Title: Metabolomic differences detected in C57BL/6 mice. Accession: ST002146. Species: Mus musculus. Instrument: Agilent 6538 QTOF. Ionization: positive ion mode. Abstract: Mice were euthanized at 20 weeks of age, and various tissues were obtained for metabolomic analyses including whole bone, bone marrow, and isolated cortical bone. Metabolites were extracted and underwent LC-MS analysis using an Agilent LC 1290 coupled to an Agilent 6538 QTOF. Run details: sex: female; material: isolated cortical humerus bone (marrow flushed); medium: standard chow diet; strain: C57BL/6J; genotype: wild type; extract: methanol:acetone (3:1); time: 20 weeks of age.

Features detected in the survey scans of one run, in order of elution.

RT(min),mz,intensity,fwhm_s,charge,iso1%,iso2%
4.41,104.958,4.0e3,50,-,-,-
4.41,654.379,3.4e3,11,2,67,-
4.41,378.160,2.5e3,8,-,-,-
4.41,490.845,2.2e3,16,-,-,-
4.41,689.855,1.9e3,23,-,-,-
4.41,626.821,1.8e3,14,-,-,-
4.43,131.959,4.0e3,35,-,-,-
4.43,484.899,2.9e3,20,-,-,-
4.43,500.874,2.7e3,18,-,-,-
4.43,552.883,2.5e3,16,-,-,-
4.43,620.870,2.5e3,10,-,-,-
4.43,692.863,2.0e3,10,-,-,-
4.43,661.882,1.4e3,10,-,-,-
4.45,134.093,9.0e3,98,-,-,-
4.45,660.380,5.8e3,11,2,77,-
4.45,327.877,4.3e3,25,-,-,-
4.45,796.513,4.1e3,12,-,-,-
4.45,368.417,3.1e3,27,-,-,-
4.45,253.945,2.8e3,22,-,-,-
4.45,109.081,2.4e3,40,-,-,-
4.45,757.353,2.3e3,5,-,-,-
4.45,610.842,2.2e3,22,-,-,-
4.45,568.861,2.1e3,15,-,-,-
4.45,149.110,2.1e3,25,-,-,-
4.45,636.847,2.0e3,16,-,-,-
4.45,323.928,1.9e3,7,-,-,-
4.45,746.938,1.7e3,11,-,-,-
4.45,295.930,1.6e3,10,-,-,-
4.48,337.902,9.9e3,16,-,-,-
4.48,668.367,9.0e3,11,2,70,-
4.48,321.928,8.2e3,26,-,-,-
4.48,343.848,2.6e3,22,-,-,-
4.48,531.833,2.5e3,11,-,-,-
4.48,547.808,2.3e3,15,-,-,-
4.48,205.925,1.8e3,20,-,-,-
4.48,463.851,1.5e3,11,-,-,-
4.50,753.558,6.2e3,15,-,-,-
4.50,285.888,4.6e3,15,-,-,-
4.50,269.917,4.6e3,18,-,-,-
4.50,248.866,4.0e3,11,-,-,-
4.50,961.519,2.1e3,27,1,59,-
4.50,541.866,2.0e3,11,-,-,-
4.50,999.474,2.0e3,12,-,-,-
4.50,345.844,1.7e3,12,-,-,-
4.50,389.916,1.7e3,10,-,-,-
4.50,599.821,1.6e3,10,-,-,-
4.50,835.733,1.6e3,5,-,-,-
4.50,683.785,1.4e3,7,-,-,-
4.52,725.527,8.9e3,10,-,-,-
4.52,762.473,8.7e3,8,-,-,-
4.52,353.877,5.3e3,12,-,-,-
4.52,853.483,4.8e3,25,-,-,-
4.52,473.874,2.8e3,12,-,-,-
4.52,779.565,2.3e3,5,-,-,-
4.52,405.892,2.3e3,16,-,-,-
4.52,232.891,2.2e3,23,-,-,-
4.52,287.891,2.0e3,8,-,-,-
4.52,1015.445,1.7e3,11,-,-,-
4.52,615.803,1.5e3,5,-,-,-
4.52,709.791,1.4e3,8,-,-,-
4.54,258.896,7.7e3,14,-,-,-
4.54,684.385,5.7e3,11,2,74,-
4.54,813.505,5.0e3,19,-,-,-
4.54,190.908,4.3e3,11,-,-,-
4.54,810.492,4.0e3,10,-,-,-
4.54,266.835,3.1e3,8,-,-,-
4.54,920.465,2.8e3,16,1,78,-
4.54,489.852,2.3e3,14,-,-,-
4.54,394.869,2.0e3,8,-,-,-
4.54,478.830,2.0e3,7,-,-,-
4.54,685.377,2.0e3,10,-,-,-
4.54,462.855,1.7e3,8,-,-,-
4.54,1004.430,1.7e3,8,-,-,-
4.54,573.815,1.6e3,10,-,-,-
4.54,147.087,1.6e3,7,-,-,-
4.54,494.806,1.5e3,10,-,-,-
4.54,139.910,1.5e3,10,-,-,-
4.54,174.934,1.4e3,7,-,-,-
4.57,242.922,5.6e3,12,-,-,-
4.57,684.376,5.6e3,14,2,75,-
4.57,264.839,5.4e3,12,-,-,-
4.57,826.471,3.4e3,8,-,-,-
4.57,936.442,2.6e3,12,1,49,-
4.57,206.880,2.2e3,14,-,-,-
4.57,410.840,2.1e3,10,-,-,-
4.57,904.491,2.1e3,20,-,-,-
4.57,290.843,2.0e3,7,-,-,-
4.57,892.432,2.0e3,14,-,-,-
4.57,208.152,1.8e3,10,-,-,-
4.57,988.456,1.7e3,14,-,-,-
4.57,421.867,1.7e3,15,-,-,-
4.57,468.800,1.5e3,7,-,-,-
4.59,806.497,1.1e4,10,-,-,-
4.59,692.369,9.6e3,12,2,95,-
4.59,274.870,7.3e3,11,-,-,-
4.59,803.468,5.2e3,10,-,-,-
4.59,824.452,4.7e3,22,1,62,-
4.59,124.920,4.0e3,12,-,-,-
4.59,473.200,2.3e3,5,-,-,-
4.59,844.457,1.8e3,11,-,-,-
4.59,907.438,1.7e3,8,-,-,-
4.59,276.869,1.7e3,8,-,-,-
4.61,275.973,4.3e3,12,-,-,-
4.61,393.185,3.8e3,10,-,-,-
4.61,144.133,3.1e3,20,-,-,-
4.61,116.102,3.0e3,14,-,-,-
4.61,422.968,2.5e3,19,-,-,-
4.61,333.931,2.5e3,11,-,-,-
4.61,291.947,2.3e3,7,-,-,-
4.61,406.993,2.2e3,33,-,-,-
4.61,840.421,2.1e3,8,-,-,-
4.61,349.904,1.7e3,5,-,-,-
4.61,912.440,1.5e3,20,-,-,-
4.63,106.112,9.4e3,18,-,-,-
4.63,384.196,9.3e3,12,2,42,-
4.63,343.958,6.8e3,11,-,-,-
4.63,169.168,6.4e3,48,-,-,-
4.63,327.984,4.0e3,14,-,-,-
4.63,292.208,2.7e3,7,-,-,-
4.63,281.005,2.5e3,7,-,-,-
4.63,768.949,2.3e3,8,-,-,-
4.63,159.090,2.2e3,7,-,-,-
4.63,265.031,2.0e3,14,-,-,-
4.63,178.020,2.0e3,7,-,-,-
4.63,845.344,1.7e3,7,-,-,-
4.66,690.376,7.5e3,8,2,65,-
4.66,354.977,7.1e3,16,-,-,-
4.66,226.022,4.9e3,10,-,-,-
4.66,232.149,4.6e3,11,-,-,-
4.66,741.511,3.2e3,12,-,-,-
4.68,141.134,5.9e3,20,-,-,-
4.68,682.394,4.1e3,8,2,68,-
4.68,782.500,3.9e3,7,1,55,-
4.68,171.182,2.6e3,31,-,-,-
4.68,809.463,2.3e3,7,-,-,-
4.68,240.025,1.5e3,5,-,-,-
4.70,200.064,1.0e4,11,-,-,-
4.70,209.983,7.1e3,12,-,-,-
4.70,163.112,6.6e3,19,-,-,-
4.70,208.986,2.4e3,15,-,-,-
4.70,820.513,2.4e3,7,-,-,-
4.70,395.063,2.4e3,11,-,-,-
4.70,862.490,1.7e3,19,-,-,-
4.70,850.467,1.7e3,20,-,-,-
4.70,227.158,1.6e3,8,-,-,-
4.73,160.127,6.0e3,7,-,-,-
4.73,514.083,5.4e3,10,-,-,-
4.73,907.616,4.9e3,10,1,56,-
4.73,377.011,4.5e3,11,-,-,-
4.73,413.070,3.8e3,10,-,-,-
4.73,418.993,3.8e3,12,-,-,-
4.73,840.534,2.1e3,20,-,-,-
4.73,703.911,1.8e3,8,-,-,-
4.73,500.111,1.8e3,5,-,-,-
4.73,979.513,1.4e3,14,-,-,-
4.75,879.588,9.0e3,7,1,65,-
4.75,498.107,7.6e3,10,-,-,-
4.75,508.029,3.4e3,10,-,-,-
4.75,492.056,3.1e3,12,-,-,-
4.75,905.603,2.8e3,12,1,42,-
4.75,249.058,1.4e3,8,-,-,-
4.77,772.512,9.8e3,25,1,41,-
4.77,836.509,7.3e3,26,1,59,-
4.77,498.115,7.0e3,11,-,-,-
4.77,883.616,6.9e3,14,1,54,-
4.77,714.376,6.9e3,5,2,74,-
4.77,868.453,6.5e3,22,1,53,-
4.77,810.492,5.3e3,11,-,-,-
4.77,800.542,4.7e3,25,1,52,-
4.77,1021.506,4.6e3,10,1,55,40
4.77,706.395,4.3e3,14,-,-,-
4.77,482.139,4.0e3,10,-,-,-
4.77,984.555,3.6e3,10,1,62,-
4.77,403.017,3.0e3,16,-,-,-
4.77,470.073,1.9e3,12,-,-,-
4.77,915.527,1.7e3,11,-,-,-
4.77,903.580,1.7e3,15,-,-,-
4.77,1108.567,1.6e3,11,-,-,-
4.77,495.216,1.5e3,7,-,-,-
4.79,780.575,9.8e3,20,1,47,-
4.79,852.480,9.7e3,25,-,-,-
4.79,945.594,8.9e3,11,1,56,33
4.79,812.503,8.7e3,33,1,51,-
4.79,855.587,8.5e3,12,1,50,-
4.79,828.482,7.8e3,25,1,54,-
4.79,323.077,7.7e3,12,-,-,-
4.79,113.105,6.4e3,19,-,-,-
4.79,1098.646,6.3e3,11,1,58,31
4.79,967.573,5.6e3,12,1,69,-
4.79,818.551,5.3e3,25,1,40,-
4.79,1114.615,5.3e3,10,1,60,46
4.79,1005.531,5.2e3,7,1,58,-
4.79,460.158,3.4e3,10,-,-,-
4.79,977.495,3.3e3,8,-,-,-
4.79,854.488,3.1e3,29,-,-,-
4.79,826.461,3.0e3,14,1,75,-
4.79,410.135,2.7e3,15,-,-,-
4.79,981.534,2.4e3,10,1,68,-
4.79,1120.624,2.2e3,5,-,-,-
4.79,989.556,2.2e3,10,-,-,-
4.79,993.473,1.9e3,14,-,-,-
4.79,348.176,1.9e3,14,-,-,-
4.79,997.503,1.7e3,8,-,-,-
4.79,455.158,1.7e3,11,-,-,-
4.79,1030.620,1.7e3,7,-,-,-
4.79,349.176,1.4e3,12,-,-,-
4.82,807.505,8.7e3,7,-,-,-
4.82,921.593,7.4e3,12,1,49,-
4.82,193.120,6.8e3,19,-,-,-
4.82,804.483,6.6e3,34,-,-,-
4.82,231.164,6.4e3,22,-,-,-
4.82,146.056,6.2e3,15,-,-,-
4.82,943.574,4.2e3,12,1,52,-
4.82,834.529,3.7e3,5,-,-,-
4.82,917.561,3.6e3,14,1,62,-
4.82,959.546,2.9e3,16,1,60,-
4.82,939.540,2.7e3,12,1,68,-
4.82,1092.626,2.4e3,8,-,-,-
4.82,1096.615,1.7e3,11,-,-,-
4.82,675.254,1.5e3,8,-,-,-
4.84,414.698,8.8e3,12,2,59,-
4.84,144.079,4.5e3,10,-,-,-
4.84,1070.610,4.4e3,10,1,52,49
4.84,438.173,4.4e3,12,-,-,-
4.84,184.089,4.0e3,18,-,-,-
4.84,317.023,3.9e3,18,-,-,-
4.84,152.021,3.7e3,12,-,-,-
4.84,1076.653,3.7e3,12,1,90,-
4.84,189.072,3.6e3,16,-,-,-
4.84,1074.641,3.5e3,12,1,67,-
4.84,859.615,3.2e3,10,1,55,-
4.84,927.638,3.2e3,8,1,44,-
4.84,1086.583,2.9e3,11,1,58,56
4.84,1048.626,2.8e3,11,1,57,-
4.84,1046.605,2.7e3,12,-,-,-
4.84,1090.613,2.7e3,11,1,61,-
4.84,955.518,2.7e3,14,-,-,-
4.84,823.594,2.4e3,14,-,-,-
4.84,448.092,1.9e3,12,-,-,-
4.84,264.143,1.9e3,11,-,-,-
4.84,416.193,1.8e3,7,-,-,-
4.84,387.044,1.7e3,12,-,-,-
4.84,143.070,1.6e3,10,-,-,-
4.84,1034.646,1.5e3,11,-,-,-
4.84,951.472,1.5e3,10,-,-,-
4.86,263.143,1.0e4,14,-,-,-
4.86,871.582,5.8e3,10,1,43,-
4.86,722.504,4.8e3,20,1,41,-
4.86,251.132,4.2e3,14,-,-,-
4.86,857.602,3.6e3,11,-,-,-
4.86,885.630,3.2e3,11,-,-,-
4.86,432.122,2.9e3,11,-,-,-
4.86,248.142,2.6e3,20,-,-,-
4.86,205.093,2.5e3,10,-,-,-
4.86,1008.632,1.9e3,11,-,-,-
4.86,117.056,1.8e3,11,-,-,-
4.86,941.555,1.7e3,10,-,-,-
4.86,238.223,1.7e3,15,-,-,-
4.88,897.594,6.6e3,11,1,56,-
4.88,833.605,6.1e3,7,-,-,-
4.88,310.218,5.6e3,11,-,-,-
4.88,301.049,4.4e3,18,-,-,-
4.88,873.595,4.3e3,8,-,-,-
4.88,712.397,3.8e3,8,2,62,-
4.88,1050.643,3.7e3,7,1,61,81
4.88,775.531,3.5e3,18,-,-,-
4.88,919.578,3.4e3,10,-,-,-
4.88,378.200,3.3e3,14,-,-,-
4.88,861.633,2.8e3,8,-,-,-
4.88,395.222,2.3e3,10,-,-,-
4.88,1066.613,2.0e3,7,-,-,-
4.88,674.504,1.9e3,12,-,-,-
4.88,696.420,1.8e3,5,-,-,-
4.88,957.526,1.7e3,11,-,-,-
4.91,782.500,1.0e4,12,1,45,62
4.91,387.277,9.2e3,10,-,-,-
4.91,392.165,7.2e3,14,1,28,-
4.91,877.628,6.1e3,7,1,44,-
4.91,849.598,5.6e3,7,1,59,-
4.91,847.581,5.2e3,7,1,64,-
4.91,704.409,3.9e3,12,2,92,-
4.91,378.207,3.1e3,15,-,-,-
4.91,1024.621,2.8e3,8,-,-,-
4.91,869.564,2.3e3,7,-,-,-
4.91,1040.603,1.8e3,7,-,-,-
4.91,935.552,1.7e3,7,-,-,-
4.91,242.153,1.6e3,7,-,-,-
4.91,694.256,1.4e3,5,-,-,-
4.93,738.493,8.2e3,12,1,40,-
4.93,171.032,3.3e3,15,-,-,-
4.93,217.103,2.9e3,7,-,-,-
4.93,441.119,2.7e3,8,-,-,-
4.93,582.227,2.5e3,8,-,-,-
4.93,846.513,2.4e3,30,-,-,-
4.93,835.617,2.2e3,5,-,-,-
4.95,241.152,7.8e3,23,-,-,-
4.95,149.055,4.7e3,14,-,-,-
4.95,676.520,4.2e3,12,-,-,-
4.95,183.081,4.0e3,5,-,-,-
4.95,367.050,3.7e3,8,-,-,-
4.95,408.390,3.1e3,15,-,-,-
4.95,190.102,2.9e3,12,-,-,-
4.95,840.531,2.5e3,7,-,-,-
4.95,736.396,2.4e3,12,-,-,-
4.95,844.508,2.2e3,37,-,-,-
4.97,692.516,6.7e3,8,-,-,-
4.97,226.043,5.9e3,10,-,-,-
4.97,585.369,5.4e3,12,-,-,-
4.97,732.579,5.3e3,14,-,-,-
4.97,213.119,4.2e3,8,-,-,-
4.97,690.495,4.2e3,8,-,-,-
4.97,546.271,3.7e3,10,-,-,-
4.97,775.541,3.1e3,15,-,-,-
4.97,410.403,2.9e3,15,-,-,-
4.97,291.151,2.6e3,12,-,-,-
4.97,933.532,2.4e3,15,-,-,-
4.97,760.477,2.1e3,12,-,-,-
4.97,860.679,1.7e3,5,-,-,-
4.97,384.387,1.6e3,8,-,-,-
4.97,949.500,1.4e3,11,-,-,-
5.00,830.495,9.5e3,16,-,-,-
5.00,288.209,7.1e3,11,-,-,-
5.00,317.153,6.9e3,11,-,-,-
5.00,772.512,4.8e3,25,-,-,-
5.00,240.241,4.5e3,27,-,-,-
5.00,129.098,4.4e3,12,-,-,-
5.00,356.223,4.3e3,10,-,-,-
5.00,678.529,3.1e3,10,-,-,-
5.00,714.497,3.1e3,11,-,-,-
5.00,807.505,2.8e3,7,-,-,-
5.00,157.092,2.3e3,7,-,-,-
5.00,233.146,2.2e3,12,-,-,-
5.00,474.146,2.2e3,31,-,-,-
5.00,260.179,1.9e3,11,-,-,-
5.00,981.528,1.6e3,16,-,-,-
5.02,460.262,6.6e3,19,1,45,-
5.02,354.204,3.7e3,7,-,-,-
5.02,800.533,3.4e3,15,1,50,-
5.02,919.501,3.3e3,19,1,81,106
5.02,540.207,3.2e3,10,-,-,-
5.02,824.532,3.1e3,19,1,58,-
5.02,143.078,3.0e3,10,-,-,-
5.02,822.516,2.8e3,41,1,58,-
5.02,1034.606,2.7e3,12,1,63,-
5.02,907.522,2.5e3,18,-,-,-
5.02,432.390,2.3e3,15,-,-,-
5.02,271.960,2.1e3,10,-,-,-
5.02,957.476,1.7e3,7,-,-,-
5.02,168.156,1.7e3,23,-,-,-
5.02,979.510,1.6e3,8,-,-,-
5.02,216.094,1.6e3,11,-,-,-
5.02,306.170,1.5e3,5,-,-,-
5.04,128.140,6.3e3,19,-,-,-
5.04,885.537,5.8e3,18,1,75,-
5.04,777.556,4.5e3,12,-,-,-
5.04,322.196,4.1e3,8,-,-,-
5.04,415.208,3.3e3,7,-,-,-
5.04,489.113,3.3e3,27,-,-,-
5.04,339.015,3.1e3,11,-,-,-
5.04,441.323,3.0e3,10,-,-,-
5.04,590.023,2.7e3,7,-,-,-
5.04,414.981,2.7e3,11,-,-,-
5.04,783.503,2.6e3,11,-,-,-
5.04,145.166,2.5e3,18,-,-,-
5.04,803.024,2.3e3,5,-,-,-
5.04,552.016,2.3e3,7,-,-,-
5.04,586.371,2.1e3,11,-,-,-
5.04,871.503,2.0e3,19,-,-,-
5.04,495.123,1.9e3,25,-,-,-
5.04,895.496,1.7e3,16,-,-,-
5.04,573.299,1.7e3,10,-,-,-
5.04,975.479,1.7e3,22,-,-,-
5.04,955.479,1.6e3,15,-,-,-
5.04,974.473,1.6e3,12,-,-,-
5.04,926.511,1.5e3,8,-,-,-
5.07,137.106,1.0e4,161,-,-,-
5.07,521.331,7.6e3,11,-,-,-
5.07,383.038,7.3e3,8,-,-,-
5.07,207.992,7.0e3,12,-,-,-
5.07,399.006,6.6e3,10,-,-,-
5.07,173.199,6.3e3,14,-,-,-
5.07,598.212,6.3e3,12,1,27,-
5.07,420.989,6.1e3,11,-,-,-
5.07,360.998,5.1e3,11,-,-,-
5.07,376.970,5.0e3,14,-,-,-
5.07,405.017,4.9e3,11,-,-,-
5.07,784.515,4.8e3,7,-,-,-
5.07,234.103,3.9e3,7,-,-,-
5.07,305.154,3.7e3,31,-,-,-
5.07,214.222,3.5e3,15,-,-,-
5.07,596.036,3.1e3,7,-,-,-
5.07,156.135,3.0e3,15,-,-,-
5.07,523.326,2.8e3,10,-,-,-
5.07,574.049,2.8e3,8,-,-,-
5.07,931.516,2.5e3,25,1,68,-
5.07,627.979,2.2e3,5,-,-,-
5.07,888.552,2.1e3,8,-,-,-
5.07,392.943,2.1e3,12,-,-,-
5.07,338.190,2.1e3,7,-,-,-
5.07,759.000,1.8e3,5,-,-,-
